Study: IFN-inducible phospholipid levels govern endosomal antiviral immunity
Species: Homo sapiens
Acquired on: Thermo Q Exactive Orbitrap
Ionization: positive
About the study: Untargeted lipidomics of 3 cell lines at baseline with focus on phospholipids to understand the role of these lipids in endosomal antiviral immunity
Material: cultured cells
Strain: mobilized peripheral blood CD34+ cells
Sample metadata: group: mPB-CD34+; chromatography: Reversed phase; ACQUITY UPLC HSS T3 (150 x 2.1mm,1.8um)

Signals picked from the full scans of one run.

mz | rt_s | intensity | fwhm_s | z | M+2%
126.0891 | 69 | 5.9e4 | 8 | - | -
164.9231 | 69 | 3.8e4 | 2 | - | -
240.9756 | 69 | 3.5e4 | 13 | - | -
198.1601 | 69 | 3.5e4 | 4 | - | -
242.8785 | 69 | 2.5e4 | 20 | - | -
167.0790 | 69 | 2.4e4 | 5 | - | -
195.1230 | 70 | 3.7e4 | 144 | - | -
275.1099 | 70 | 3.6e4 | 4 | - | -
132.1021 | 70 | 2.6e4 | 6 | - | -
202.1803 | 71 | 9.7e4 | 5 | - | -
344.2281 | 71 | 6.5e4 | 4 | - | -
432.2806 | 71 | 5.8e4 | 4 | - | -
239.1490 | 71 | 4.9e4 | 5 | - | -
520.3331 | 71 | 4.4e4 | 2 | - | -
283.1753 | 71 | 4.4e4 | 4 | - | -
319.1366 | 71 | 4.4e4 | 4 | - | -
178.1228 | 71 | 3.5e4 | 65 | - | -
300.2018 | 71 | 3.3e4 | 4 | - | -
293.1586 | 71 | 3.0e4 | 4 | - | -
327.2015 | 71 | 2.4e4 | 4 | - | -
153.1024 | 71 | 1.5e4 | 465 | - | -
259.1153 | 71 | 1.4e4 | 5 | - | -
363.8717 | 71 | 1.2e4 | 18 | - | -
206.0277 | 71 | 1.1e4 | 5 | - | -
289.1623 | 72 | 6.5e4 | 4 | - | -
245.1861 | 72 | 5.8e4 | 5 | - | -
309.1321 | 72 | 2.3e4 | 4 | - | -
168.1358 | 72 | 2.0e4 | 7 | - | -
198.9892 | 72 | 1.0e4 | 13 | - | -
164.1283 | 72 | 1.0e4 | 17 | - | -
272.1857 | 74 | 2.7e4 | 5 | - | -
425.1361 | 74 | 1.6e4 | 5 | - | -
266.1520 | 74 | 1.5e4 | 6 | - | -
386.8115 | 74 | 1.3e4 | 12 | - | -
158.1177 | 74 | 1.1e4 | 455 | - | -
344.8989 | 74 | 9.9e3 | 65 | - | -
422.7884 | 74 | 6.7e3 | 5 | - | -
245.1360 | 76 | 5.3e4 | 7 | - | -
240.1806 | 76 | 5.1e4 | 5 | - | -
284.8633 | 76 | 1.9e4 | 18 | - | -
